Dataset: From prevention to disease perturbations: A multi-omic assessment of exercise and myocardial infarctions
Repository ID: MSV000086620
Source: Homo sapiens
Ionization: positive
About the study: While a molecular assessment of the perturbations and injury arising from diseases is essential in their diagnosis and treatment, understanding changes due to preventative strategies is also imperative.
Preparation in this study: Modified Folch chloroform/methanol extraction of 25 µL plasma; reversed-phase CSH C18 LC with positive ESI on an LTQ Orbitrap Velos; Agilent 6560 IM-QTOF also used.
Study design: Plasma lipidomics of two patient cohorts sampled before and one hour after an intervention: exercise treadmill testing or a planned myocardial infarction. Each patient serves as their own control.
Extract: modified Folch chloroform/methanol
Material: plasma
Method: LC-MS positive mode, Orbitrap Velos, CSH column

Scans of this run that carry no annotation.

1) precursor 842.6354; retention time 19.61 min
| Product m/z | rel_int |
| --- | --- |
| 184.135 | 104 |
| 458.370 | 81 |
| 528.565 | 46 |
| 659.610 | 61 |
| 701.523 | 103 |
| 782.690 | 113 |
| 783.600 | 763 |
| 784.629 | 999 |
| 790.684 | 40 |
| 806.576 | 46 |
| 814.725 | 47 |
| 815.814 | 40 |
| 824.689 | 106 |

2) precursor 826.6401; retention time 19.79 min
| Product m/z | rel_int |
| --- | --- |
| 184.079 | 398 |
| 462.234 | 135 |
| 464.273 | 116 |
| 544.159 | 56 |
| 643.548 | 55 |
| 766.570 | 117 |
| 767.496 | 999 |
| 768.565 | 674 |
| 770.534 | 56 |
| 790.727 | 75 |
| 794.604 | 138 |
| 795.484 | 56 |
| 797.342 | 59 |
| 809.704 | 82 |

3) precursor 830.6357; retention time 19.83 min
| Product m/z | rel_int |
| --- | --- |
| 104.106 | 47 |
| 125.000 | 48 |
| 146.981 | 233 |
| 184.073 | 999 |
| 185.076 | 90 |
| 445.269 | 137 |
| 625.518 | 59 |
| 646.544 | 58 |
| 647.436 | 428 |
| 647.569 | 267 |

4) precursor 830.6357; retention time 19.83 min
| Product m/z | rel_int |
| --- | --- |
| 184.029 | 92 |
| 504.312 | 127 |
| 526.199 | 46 |
| 647.444 | 322 |
| 770.793 | 117 |
| 771.518 | 999 |
| 772.535 | 142 |
| 790.648 | 50 |

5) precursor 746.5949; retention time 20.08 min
| Product m/z | rel_int |
| --- | --- |
| 184.103 | 999 |
| 184.987 | 157 |
| 703.449 | 197 |

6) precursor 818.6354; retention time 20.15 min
| Product m/z | rel_int |
| --- | --- |
| 184.038 | 142 |
| 759.584 | 130 |
| 760.599 | 999 |

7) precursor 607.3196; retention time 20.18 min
| Product m/z | rel_int |
| --- | --- |
| 223.052 | 244 |
| 224.055 | 147 |
| 241.062 | 107 |
| 279.114 | 999 |
| 280.118 | 973 |
| 281.120 | 133 |
| 297.125 | 179 |
| 298.128 | 183 |
| 336.181 | 109 |
| 343.086 | 119 |
| 344.089 | 116 |
| 494.194 | 144 |
| 550.257 | 98 |
| 607.321 | 592 |

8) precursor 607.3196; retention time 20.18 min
| Product m/z | rel_int |
| --- | --- |
| 223.053 | 225 |
| 241.032 | 352 |
| 242.057 | 200 |
| 279.120 | 999 |
| 280.094 | 941 |
| 297.091 | 304 |
| 298.087 | 300 |
| 335.163 | 285 |
| 336.161 | 390 |
| 354.165 | 180 |
| 493.188 | 212 |
| 494.166 | 712 |
| 550.233 | 884 |
| 551.218 | 238 |

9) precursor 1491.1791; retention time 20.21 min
| Product m/z | rel_int |
| --- | --- |
| 731.606 | 535 |
| 760.601 | 797 |
| 761.602 | 44 |
| 774.628 | 84 |
| 943.651 | 999 |
| 944.627 | 56 |

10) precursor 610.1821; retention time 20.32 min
| Product m/z | rel_int |
| --- | --- |
| 147.066 | 107 |
| 149.045 | 186 |
| 221.084 | 443 |
| 239.095 | 88 |
| 266.999 | 287 |
| 281.051 | 326 |
| 285.010 | 299 |
| 299.062 | 142 |
| 326.966 | 62 |
| 344.977 | 44 |
| 355.070 | 999 |
| 400.985 | 233 |
| 415.037 | 94 |
| 418.995 | 44 |

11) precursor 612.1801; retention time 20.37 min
| Product m/z | rel_int |
| --- | --- |
| 149.045 | 189 |
| 221.084 | 372 |
| 223.081 | 154 |
| 266.999 | 122 |
| 268.996 | 108 |
| 281.051 | 206 |
| 283.048 | 170 |
| 285.010 | 149 |
| 287.007 | 118 |
| 355.070 | 579 |
| 356.070 | 378 |
| 357.067 | 999 |
| 402.982 | 181 |
| 417.035 | 137 |

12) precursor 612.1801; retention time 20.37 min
| Product m/z | rel_int |
| --- | --- |
| 221.107 | 44 |
| 355.099 | 560 |
| 356.081 | 355 |
| 357.086 | 999 |
| 373.063 | 58 |
| 579.131 | 92 |
| 595.051 | 59 |

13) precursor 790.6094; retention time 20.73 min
| Product m/z | rel_int |
| --- | --- |
| 184.073 | 999 |
| 185.077 | 427 |
| 186.078 | 435 |
| 187.081 | 104 |

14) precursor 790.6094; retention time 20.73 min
| Product m/z | rel_int |
| --- | --- |
| 184.042 | 999 |
| 185.035 | 483 |
| 186.053 | 461 |
| 187.060 | 119 |

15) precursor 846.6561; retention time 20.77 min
| Product m/z | rel_int |
| --- | --- |
| 184.025 | 906 |
| 663.620 | 66 |
| 787.480 | 283 |
| 788.566 | 510 |
| 808.561 | 999 |
| 809.609 | 154 |
| 817.468 | 82 |

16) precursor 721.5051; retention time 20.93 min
| Product m/z | rel_int |
| --- | --- |
| 184.073 | 999 |
| 185.077 | 225 |
| 186.077 | 102 |
| 280.300 | 96 |
| 281.303 | 49 |

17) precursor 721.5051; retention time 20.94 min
| Product m/z | rel_int |
| --- | --- |
| 184.007 | 999 |
| 185.010 | 249 |
| 185.981 | 88 |
| 280.313 | 192 |
| 580.639 | 68 |
| 596.553 | 103 |
| 597.571 | 147 |
| 598.627 | 57 |
| 663.493 | 106 |
| 703.615 | 54 |
| 705.573 | 120 |

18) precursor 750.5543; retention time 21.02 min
| Product m/z | rel_int |
| --- | --- |
| 146.982 | 128 |
| 184.073 | 999 |
| 185.077 | 210 |
| 186.078 | 57 |
| 361.274 | 59 |
| 390.277 | 42 |

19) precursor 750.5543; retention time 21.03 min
| Product m/z | rel_int |
| --- | --- |
| 184.050 | 907 |
| 185.027 | 174 |
| 361.272 | 112 |
| 364.238 | 126 |
| 387.286 | 54 |
| 390.269 | 634 |
| 392.259 | 176 |
| 603.554 | 59 |
| 609.551 | 84 |
| 625.547 | 999 |
| 626.533 | 699 |
| 706.507 | 114 |
| 707.516 | 204 |
| 732.608 | 132 |

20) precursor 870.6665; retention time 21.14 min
| Product m/z | rel_int |
| --- | --- |
| 91.008 | 60 |
| 130.873 | 54 |
| 184.073 | 999 |
| 216.063 | 53 |
| 249.003 | 55 |
| 310.191 | 53 |
| 389.899 | 48 |
| 413.260 | 69 |
| 483.352 | 59 |
| 522.923 | 54 |
| 534.588 | 62 |
| 661.521 | 54 |
| 853.357 | 61 |

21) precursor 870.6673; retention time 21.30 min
| Product m/z | rel_int |
| --- | --- |
| 121.971 | 181 |
| 184.073 | 999 |
| 192.927 | 237 |
| 265.914 | 236 |
| 282.953 | 181 |
| 820.326 | 185 |
| 830.375 | 198 |

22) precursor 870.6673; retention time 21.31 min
| Product m/z | rel_int |
| --- | --- |
| 810.746 | 44 |
| 811.583 | 136 |
| 812.622 | 999 |

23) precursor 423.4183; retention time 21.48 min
| Product m/z | rel_int |
| --- | --- |
| 331.377 | 45 |
| 349.391 | 118 |
| 369.399 | 999 |

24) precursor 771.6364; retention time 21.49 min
| Product m/z | rel_int |
| --- | --- |
| 184.077 | 632 |
| 629.780 | 142 |
| 630.626 | 999 |
| 753.683 | 52 |

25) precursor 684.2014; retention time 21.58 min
| Product m/z | rel_int |
| --- | --- |
| 147.066 | 109 |
| 149.045 | 199 |
| 207.033 | 115 |
| 221.084 | 413 |
| 225.043 | 186 |
| 266.284 | 113 |
| 266.999 | 106 |
| 281.051 | 178 |
| 285.010 | 115 |
| 341.018 | 999 |
| 355.070 | 545 |
| 359.029 | 459 |
| 400.985 | 141 |
| 429.089 | 332 |

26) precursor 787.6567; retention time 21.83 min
| Product m/z | rel_int |
| --- | --- |
| 184.088 | 999 |
| 185.065 | 272 |
| 186.141 | 85 |
| 769.792 | 252 |

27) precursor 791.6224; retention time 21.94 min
| Product m/z | rel_int |
| --- | --- |
| 125.000 | 41 |
| 184.073 | 999 |
| 185.077 | 313 |
| 186.078 | 219 |

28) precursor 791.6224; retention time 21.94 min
| Product m/z | rel_int |
| --- | --- |
| 183.989 | 999 |
| 185.035 | 336 |
| 186.028 | 189 |

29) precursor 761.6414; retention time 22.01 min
| Product m/z | rel_int |
| --- | --- |
| 184.041 | 999 |
| 184.994 | 168 |
| 742.606 | 159 |

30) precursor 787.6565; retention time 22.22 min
| Product m/z | rel_int |
| --- | --- |
| 184.019 | 999 |
| 185.051 | 179 |
| 186.089 | 71 |
| 769.687 | 199 |
| 787.649 | 43 |

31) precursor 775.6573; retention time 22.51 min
| Product m/z | rel_int |
| --- | --- |
| 184.050 | 999 |
| 185.054 | 244 |
| 186.068 | 69 |
| 756.659 | 100 |
| 757.723 | 159 |

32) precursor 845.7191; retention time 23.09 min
| Product m/z | rel_int |
| --- | --- |
| 93.934 | 55 |
| 125.000 | 40 |
| 184.073 | 999 |
| 185.077 | 116 |
| 186.077 | 44 |
| 677.215 | 45 |
| 732.267 | 89 |
| 733.274 | 275 |
| 788.330 | 117 |
| 789.336 | 844 |
| 790.336 | 52 |

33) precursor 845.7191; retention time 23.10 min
| Product m/z | rel_int |
| --- | --- |
| 184.048 | 59 |
| 607.544 | 88 |
| 786.655 | 45 |
| 788.305 | 178 |
| 789.358 | 999 |
| 790.358 | 183 |
| 816.319 | 57 |
| 827.679 | 93 |
| 836.416 | 127 |

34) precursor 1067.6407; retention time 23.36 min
| Product m/z | rel_int |
| --- | --- |
| 899.456 | 203 |
| 955.518 | 999 |
| 1011.581 | 110 |

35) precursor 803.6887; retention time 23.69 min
| Product m/z | rel_int |
| --- | --- |
| 184.060 | 999 |
| 185.010 | 208 |
| 186.028 | 77 |
| 785.668 | 202 |

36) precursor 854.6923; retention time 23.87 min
| Product m/z | rel_int |
| --- | --- |
| 184.054 | 999 |
| 185.045 | 45 |
| 794.688 | 258 |
| 795.656 | 255 |

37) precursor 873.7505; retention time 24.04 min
| Product m/z | rel_int |
| --- | --- |
| 127.064 | 64 |
| 184.073 | 999 |
| 185.077 | 115 |
| 186.076 | 67 |
| 281.860 | 65 |
| 309.277 | 82 |
| 354.326 | 62 |
| 627.264 | 63 |
| 635.391 | 200 |
| 638.629 | 72 |
| 648.537 | 70 |
| 654.607 | 89 |
| 690.541 | 210 |
| 873.746 | 215 |

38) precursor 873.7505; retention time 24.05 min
| Product m/z | rel_int |
| --- | --- |
| 483.402 | 133 |
| 599.675 | 184 |
| 635.364 | 800 |
| 690.578 | 664 |
| 782.084 | 124 |
| 812.666 | 112 |
| 813.771 | 88 |
| 814.618 | 272 |
| 837.768 | 718 |
| 838.722 | 348 |
| 839.740 | 124 |
| 854.896 | 493 |
| 855.778 | 999 |
| 856.614 | 232 |

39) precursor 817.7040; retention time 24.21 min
| Product m/z | rel_int |
| --- | --- |
| 184.073 | 999 |
| 185.077 | 207 |
| 186.078 | 72 |
| 758.582 | 137 |

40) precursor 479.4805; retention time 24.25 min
| Product m/z | rel_int |
| --- | --- |
| 387.395 | 53 |
| 405.430 | 175 |
| 425.454 | 999 |

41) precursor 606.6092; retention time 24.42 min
| Product m/z | rel_int |
| --- | --- |
| 224.237 | 110 |
| 236.237 | 999 |
| 237.241 | 814 |
| 254.248 | 220 |
| 255.252 | 175 |
| 264.269 | 939 |
| 265.272 | 944 |
| 266.286 | 219 |
| 282.279 | 236 |
| 283.282 | 196 |
| 340.357 | 111 |
| 587.595 | 169 |
| 588.606 | 185 |
| 606.617 | 229 |

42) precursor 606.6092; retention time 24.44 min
| Product m/z | rel_int |
| --- | --- |
| 236.227 | 282 |
| 237.235 | 248 |
| 264.278 | 259 |
| 265.273 | 293 |
| 266.255 | 152 |
| 575.628 | 144 |
| 576.580 | 106 |
| 586.781 | 42 |
| 587.649 | 999 |
| 588.588 | 934 |

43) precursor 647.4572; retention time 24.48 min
| Product m/z | rel_int |
| --- | --- |
| 347.178 | 21 |
| 348.181 | 5 |
| 385.230 | 11 |
| 403.241 | 9 |
| 441.293 | 101 |
| 442.296 | 32 |
| 591.397 | 22 |
| 592.401 | 10 |
| 647.460 | 999 |

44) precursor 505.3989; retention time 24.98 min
| Product m/z | rel_int |
| --- | --- |
| 252.943 | 158 |
| 417.085 | 87 |
| 445.331 | 411 |
| 446.002 | 99 |
| 447.275 | 128 |
| 449.418 | 65 |
| 459.456 | 131 |
| 462.684 | 89 |
| 464.228 | 76 |
| 469.555 | 115 |
| 486.781 | 136 |
| 487.477 | 999 |
| 489.216 | 67 |
| 497.048 | 733 |

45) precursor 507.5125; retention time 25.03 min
| Product m/z | rel_int |
| --- | --- |
| 415.486 | 45 |
| 433.513 | 201 |
| 453.493 | 999 |

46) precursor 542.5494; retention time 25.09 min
| Product m/z | rel_int |
| --- | --- |
| 256.312 | 169 |
| 312.281 | 110 |
| 371.292 | 152 |
| 465.372 | 84 |
| 483.362 | 79 |
| 484.185 | 191 |
| 485.046 | 99 |
| 495.347 | 413 |
| 500.332 | 207 |
| 507.351 | 339 |
| 524.336 | 548 |
| 525.336 | 999 |
| 525.993 | 105 |
| 534.125 | 71 |

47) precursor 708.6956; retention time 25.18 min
| Product m/z | rel_int |
| --- | --- |
| 411.407 | 58 |
| 632.632 | 572 |
| 650.634 | 999 |
| 652.773 | 55 |
| 663.565 | 95 |
| 690.622 | 142 |
| 691.544 | 174 |

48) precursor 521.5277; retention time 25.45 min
| Product m/z | rel_int |
| --- | --- |
| 429.510 | 46 |
| 447.494 | 204 |
| 467.507 | 999 |

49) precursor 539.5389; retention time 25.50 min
| Product m/z | rel_int |
| --- | --- |
| 467.471 | 214 |
| 521.549 | 999 |
| 522.339 | 42 |

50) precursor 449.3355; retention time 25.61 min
| Product m/z | rel_int |
| --- | --- |
| 85.118 | 358 |
| 141.095 | 999 |
| 143.184 | 130 |
| 149.040 | 88 |
| 289.149 | 278 |
| 290.176 | 859 |
| 291.169 | 858 |
| 307.184 | 105 |
| 308.259 | 176 |
| 309.279 | 445 |
| 349.236 | 69 |
| 393.213 | 91 |
| 431.472 | 345 |
| 432.226 | 84 |

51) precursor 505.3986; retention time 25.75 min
| Product m/z | rel_int |
| --- | --- |
| 253.066 | 397 |
| 263.211 | 243 |
| 281.145 | 226 |
| 339.278 | 160 |
| 389.022 | 144 |
| 416.774 | 167 |
| 445.267 | 260 |
| 446.137 | 179 |
| 447.314 | 460 |
| 486.458 | 266 |
| 487.406 | 999 |
| 488.462 | 273 |
| 496.798 | 970 |
| 497.421 | 286 |

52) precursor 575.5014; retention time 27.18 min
| Product m/z | rel_int |
| --- | --- |
| 135.136 | 68 |
| 149.145 | 73 |
| 161.158 | 62 |
| 163.166 | 82 |
| 175.167 | 73 |
| 237.203 | 59 |
| 239.223 | 234 |
| 245.242 | 155 |
| 263.218 | 398 |
| 313.298 | 225 |
| 319.273 | 537 |
| 339.269 | 78 |
| 501.477 | 118 |
| 575.499 | 999 |

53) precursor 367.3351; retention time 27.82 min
| Product m/z | rel_int |
| --- | --- |
| 145.130 | 316 |
| 159.153 | 858 |
| 161.157 | 273 |
| 173.145 | 551 |
| 199.161 | 360 |
| 201.179 | 352 |
| 213.144 | 354 |
| 227.188 | 437 |
| 241.245 | 999 |
| 255.209 | 912 |
| 271.256 | 307 |
| 283.235 | 290 |
| 297.253 | 358 |
| 311.279 | 367 |

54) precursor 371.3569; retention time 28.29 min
| Product m/z | rel_int |
| --- | --- |
| 189.226 | 289 |
| 190.240 | 329 |
| 203.255 | 305 |
| 204.255 | 376 |
| 216.211 | 470 |
| 230.217 | 380 |
| 234.240 | 397 |
| 243.266 | 550 |
| 244.224 | 999 |
| 258.242 | 629 |
| 259.237 | 336 |
| 260.228 | 752 |
| 274.255 | 566 |
| 288.245 | 651 |

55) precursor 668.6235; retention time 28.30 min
| Product m/z | rel_int |
| --- | --- |
| 369.330 | 323 |
| 370.339 | 999 |
| 371.340 | 592 |
| 372.099 | 41 |
| 650.572 | 85 |
| 651.508 | 120 |

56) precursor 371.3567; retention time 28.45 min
| Product m/z | rel_int |
| --- | --- |
| 135.112 | 339 |
| 147.136 | 319 |
| 161.175 | 320 |
| 204.189 | 322 |
| 216.207 | 376 |
| 230.195 | 368 |
| 234.232 | 364 |
| 243.251 | 468 |
| 244.203 | 999 |
| 258.247 | 624 |
| 259.259 | 340 |
| 260.291 | 671 |
| 274.260 | 513 |
| 288.309 | 588 |

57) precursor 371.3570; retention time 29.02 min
| Product m/z | rel_int |
| --- | --- |
| 161.203 | 419 |
| 162.211 | 338 |
| 190.212 | 320 |
| 204.227 | 382 |
| 216.215 | 417 |
| 230.224 | 356 |
| 234.221 | 376 |
| 243.242 | 502 |
| 244.218 | 999 |
| 258.219 | 609 |
| 259.273 | 303 |
| 260.245 | 692 |
| 274.258 | 528 |
| 288.264 | 621 |

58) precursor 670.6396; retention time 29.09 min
| Product m/z | rel_int |
| --- | --- |
| 301.226 | 590 |
| 303.296 | 780 |
| 369.227 | 332 |
| 370.361 | 866 |
| 371.338 | 606 |
| 555.429 | 253 |
| 583.572 | 136 |
| 609.418 | 109 |
| 612.270 | 346 |
| 624.476 | 228 |
| 625.439 | 224 |
| 635.270 | 360 |
| 652.754 | 999 |
| 653.515 | 950 |

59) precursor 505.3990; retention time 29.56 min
| Product m/z | rel_int |
| --- | --- |
| 253.005 | 190 |
| 379.050 | 113 |
| 389.339 | 106 |
| 393.019 | 120 |
| 419.821 | 270 |
| 421.132 | 103 |
| 429.187 | 114 |
| 445.120 | 323 |
| 446.176 | 132 |
| 447.230 | 479 |
| 487.406 | 760 |
| 488.326 | 216 |
| 496.876 | 999 |
| 497.477 | 253 |

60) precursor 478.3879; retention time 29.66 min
| Product m/z | rel_int |
| --- | --- |
| 112.990 | 51 |
| 128.954 | 68 |
| 145.822 | 55 |
| 161.992 | 57 |
| 167.994 | 999 |
| 169.990 | 76 |
| 209.200 | 80 |
| 381.432 | 51 |
| 396.311 | 46 |
| 460.234 | 107 |
| 473.518 | 51 |

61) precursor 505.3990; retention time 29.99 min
| Product m/z | rel_int |
| --- | --- |
| 252.873 | 115 |
| 385.303 | 125 |
| 387.142 | 200 |
| 389.026 | 159 |
| 393.081 | 132 |
| 419.954 | 164 |
| 445.228 | 314 |
| 447.124 | 297 |
| 461.095 | 132 |
| 463.189 | 135 |
| 487.372 | 999 |
| 488.355 | 240 |
| 496.785 | 778 |
| 497.448 | 479 |

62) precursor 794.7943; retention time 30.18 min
| Product m/z | rel_int |
| --- | --- |
| 325.300 | 295 |
| 339.353 | 137 |
| 353.367 | 605 |
| 367.366 | 134 |
| 381.384 | 300 |
| 395.393 | 124 |
| 409.363 | 235 |
| 423.450 | 240 |
| 437.456 | 139 |
| 451.480 | 494 |
| 465.492 | 183 |
| 479.512 | 999 |
| 493.528 | 229 |
| 507.560 | 524 |

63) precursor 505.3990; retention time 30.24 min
| Product m/z | rel_int |
| --- | --- |
| 253.106 | 84 |
| 321.148 | 80 |
| 389.175 | 96 |
| 419.999 | 157 |
| 421.044 | 170 |
| 423.126 | 84 |
| 445.151 | 160 |
| 446.199 | 128 |
| 447.178 | 294 |
| 459.357 | 102 |
| 487.343 | 518 |
| 488.388 | 217 |
| 497.117 | 904 |
| 505.393 | 999 |

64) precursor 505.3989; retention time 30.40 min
| Product m/z | rel_int |
| --- | --- |
| 253.084 | 67 |
| 420.015 | 86 |
| 423.123 | 100 |
| 445.137 | 215 |
| 446.318 | 119 |
| 447.147 | 313 |
| 448.051 | 82 |
| 462.034 | 79 |
| 462.835 | 69 |
| 487.309 | 485 |
| 488.304 | 108 |
| 496.828 | 648 |
| 497.580 | 134 |
| 505.397 | 999 |

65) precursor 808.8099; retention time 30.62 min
| Product m/z | rel_int |
| --- | --- |
| 339.240 | 350 |
| 353.282 | 132 |
| 367.329 | 538 |
| 381.363 | 89 |
| 395.345 | 348 |
| 423.356 | 591 |
| 451.401 | 647 |
| 465.509 | 148 |
| 479.414 | 999 |
| 493.459 | 234 |
| 507.477 | 546 |
| 521.545 | 67 |
| 749.506 | 74 |
| 790.676 | 75 |

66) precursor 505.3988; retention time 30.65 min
| Product m/z | rel_int |
| --- | --- |
| 253.000 | 250 |
| 329.339 | 127 |
| 389.237 | 241 |
| 419.984 | 167 |
| 421.193 | 176 |
| 437.112 | 130 |
| 445.133 | 418 |
| 447.141 | 340 |
| 448.051 | 146 |
| 469.373 | 107 |
| 486.735 | 213 |
| 487.373 | 595 |
| 488.412 | 255 |
| 496.975 | 999 |

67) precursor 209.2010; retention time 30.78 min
| Product m/z | rel_int |
| --- | --- |
| 100.126 | 77 |
| 139.070 | 205 |
| 149.023 | 999 |
| 153.167 | 43 |
| 166.998 | 499 |
| 191.022 | 782 |

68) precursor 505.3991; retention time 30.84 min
| Product m/z | rel_int |
| --- | --- |
| 388.916 | 210 |
| 420.104 | 217 |
| 421.012 | 162 |
| 423.193 | 119 |
| 444.738 | 167 |
| 445.445 | 449 |
| 447.108 | 520 |
| 469.939 | 125 |
| 483.678 | 132 |
| 486.513 | 121 |
| 487.361 | 916 |
| 488.443 | 395 |
| 496.831 | 999 |
| 497.448 | 343 |

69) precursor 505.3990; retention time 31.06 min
| Product m/z | rel_int |
| --- | --- |
| 253.129 | 98 |
| 385.278 | 94 |
| 386.880 | 146 |
| 389.410 | 89 |
| 419.990 | 142 |
| 420.950 | 172 |
| 445.164 | 247 |
| 446.058 | 92 |
| 447.096 | 429 |
| 447.947 | 124 |
| 462.689 | 86 |
| 487.401 | 646 |
| 488.418 | 279 |
| 496.989 | 999 |

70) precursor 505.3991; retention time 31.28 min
| Product m/z | rel_int |
| --- | --- |
| 329.256 | 197 |
| 387.170 | 242 |
| 388.875 | 177 |
| 420.005 | 369 |
| 421.124 | 210 |
| 445.099 | 270 |
| 445.967 | 194 |
| 447.115 | 747 |
| 461.664 | 167 |
| 469.407 | 253 |
| 487.442 | 798 |
| 488.269 | 397 |
| 496.750 | 999 |
| 497.375 | 580 |

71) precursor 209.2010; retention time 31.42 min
| Product m/z | rel_int |
| --- | --- |
| 100.131 | 82 |
| 139.106 | 262 |
| 149.031 | 999 |
| 153.164 | 48 |
| 167.028 | 545 |
| 182.190 | 302 |
| 191.015 | 848 |

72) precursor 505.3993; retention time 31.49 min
| Product m/z | rel_int |
| --- | --- |
| 329.159 | 225 |
| 387.226 | 203 |
| 389.093 | 270 |
| 420.001 | 477 |
| 420.923 | 232 |
| 445.007 | 503 |
| 446.036 | 325 |
| 447.178 | 800 |
| 463.267 | 117 |
| 469.357 | 178 |
| 487.409 | 682 |
| 488.298 | 458 |
| 496.810 | 999 |
| 497.482 | 483 |

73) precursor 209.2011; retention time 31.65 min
| Product m/z | rel_int |
| --- | --- |
| 139.135 | 225 |
| 149.018 | 999 |
| 153.095 | 53 |
| 167.048 | 521 |
| 182.219 | 305 |
| 191.016 | 814 |

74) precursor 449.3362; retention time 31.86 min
| Product m/z | rel_int |
| --- | --- |
| 86.105 | 104 |
| 141.125 | 619 |
| 142.170 | 379 |
| 143.167 | 84 |
| 289.305 | 158 |
| 290.172 | 452 |
| 291.127 | 639 |
| 307.213 | 62 |
| 308.175 | 138 |
| 309.223 | 178 |
| 391.156 | 95 |
| 413.282 | 63 |
| 431.261 | 154 |
| 449.343 | 999 |

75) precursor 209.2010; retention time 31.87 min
| Product m/z | rel_int |
| --- | --- |
| 100.106 | 81 |
| 139.089 | 272 |
| 149.022 | 999 |
| 153.090 | 72 |
| 166.995 | 509 |
| 182.189 | 295 |
| 191.043 | 928 |

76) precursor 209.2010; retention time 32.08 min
| Product m/z | rel_int |
| --- | --- |
| 100.105 | 78 |
| 139.079 | 206 |
| 148.987 | 999 |
| 153.131 | 56 |
| 167.035 | 473 |
| 182.153 | 262 |
| 190.998 | 798 |

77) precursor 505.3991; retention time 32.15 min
| Product m/z | rel_int |
| --- | --- |
| 253.082 | 159 |
| 386.775 | 133 |
| 389.090 | 192 |
| 420.023 | 235 |
| 423.090 | 128 |
| 445.040 | 362 |
| 446.033 | 126 |
| 447.048 | 610 |
| 462.232 | 120 |
| 487.404 | 313 |
| 488.423 | 169 |
| 496.794 | 554 |
| 497.504 | 404 |
| 505.394 | 999 |

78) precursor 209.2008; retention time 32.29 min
| Product m/z | rel_int |
| --- | --- |
| 100.089 | 59 |
| 139.119 | 233 |
| 148.997 | 999 |
| 153.178 | 52 |
| 167.048 | 563 |
| 182.175 | 334 |
| 191.058 | 743 |

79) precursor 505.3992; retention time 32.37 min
| Product m/z | rel_int |
| --- | --- |
| 269.115 | 106 |
| 348.809 | 121 |
| 389.170 | 107 |
| 420.893 | 119 |
| 445.296 | 166 |
| 446.175 | 120 |
| 447.166 | 372 |
| 469.248 | 121 |
| 486.530 | 117 |
| 487.490 | 494 |
| 488.333 | 217 |
| 496.905 | 551 |
| 497.579 | 331 |
| 505.406 | 999 |

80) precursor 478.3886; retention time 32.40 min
| Product m/z | rel_int |
| --- | --- |
| 128.953 | 174 |
| 167.941 | 62 |
| 167.994 | 999 |
| 323.285 | 60 |
| 411.025 | 68 |
| 425.984 | 54 |
| 452.168 | 52 |
| 460.235 | 110 |
| 466.233 | 57 |

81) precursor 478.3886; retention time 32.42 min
| Product m/z | rel_int |
| --- | --- |
| 168.091 | 156 |
| 362.048 | 153 |
| 392.875 | 151 |
| 393.975 | 148 |
| 397.099 | 192 |
| 418.185 | 220 |
| 419.132 | 372 |
| 419.990 | 324 |
| 421.050 | 318 |
| 433.432 | 248 |
| 442.111 | 125 |
| 447.401 | 163 |
| 460.233 | 999 |
| 461.184 | 780 |

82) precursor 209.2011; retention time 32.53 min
| Product m/z | rel_int |
| --- | --- |
| 139.103 | 212 |
| 149.025 | 999 |
| 153.145 | 52 |
| 166.988 | 569 |
| 182.217 | 345 |
| 191.015 | 853 |

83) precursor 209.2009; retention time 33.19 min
| Product m/z | rel_int |
| --- | --- |
| 100.131 | 101 |
| 139.100 | 297 |
| 149.012 | 999 |
| 167.049 | 423 |
| 182.197 | 348 |
| 191.047 | 859 |

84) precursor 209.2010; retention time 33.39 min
| Product m/z | rel_int |
| --- | --- |
| 139.123 | 274 |
| 148.985 | 999 |
| 153.109 | 53 |
| 166.182 | 67 |
| 167.039 | 542 |
| 182.175 | 320 |
| 190.983 | 943 |

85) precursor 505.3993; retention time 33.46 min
| Product m/z | rel_int |
| --- | --- |
| 329.410 | 87 |
| 361.100 | 85 |
| 365.234 | 59 |
| 387.048 | 61 |
| 388.299 | 79 |
| 389.312 | 93 |
| 421.056 | 140 |
| 422.430 | 81 |
| 445.159 | 149 |
| 447.286 | 322 |
| 469.415 | 69 |
| 487.334 | 440 |
| 488.479 | 215 |
| 497.043 | 999 |

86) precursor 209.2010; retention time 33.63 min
| Product m/z | rel_int |
| --- | --- |
| 100.138 | 67 |
| 139.090 | 256 |
| 149.028 | 999 |
| 167.010 | 478 |
| 191.042 | 757 |

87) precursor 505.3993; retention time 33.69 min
| Product m/z | rel_int |
| --- | --- |
| 253.118 | 110 |
| 371.323 | 103 |
| 393.040 | 231 |
| 421.041 | 117 |
| 423.084 | 113 |
| 445.235 | 277 |
| 446.080 | 237 |
| 447.187 | 259 |
| 447.997 | 185 |
| 486.353 | 112 |
| 487.447 | 433 |
| 488.418 | 122 |
| 496.875 | 999 |
| 497.522 | 300 |

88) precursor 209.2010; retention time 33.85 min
| Product m/z | rel_int |
| --- | --- |
| 100.087 | 85 |
| 139.114 | 228 |
| 148.979 | 999 |
| 153.167 | 56 |
| 166.185 | 50 |
| 167.034 | 491 |
| 182.185 | 316 |
| 191.025 | 930 |

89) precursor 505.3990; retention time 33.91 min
| Product m/z | rel_int |
| --- | --- |
| 211.079 | 84 |
| 329.178 | 127 |
| 389.960 | 77 |
| 420.885 | 218 |
| 423.133 | 91 |
| 445.136 | 124 |
| 446.087 | 105 |
| 447.243 | 365 |
| 461.813 | 77 |
| 469.141 | 94 |
| 487.400 | 520 |
| 488.449 | 218 |
| 497.033 | 746 |
| 505.395 | 999 |
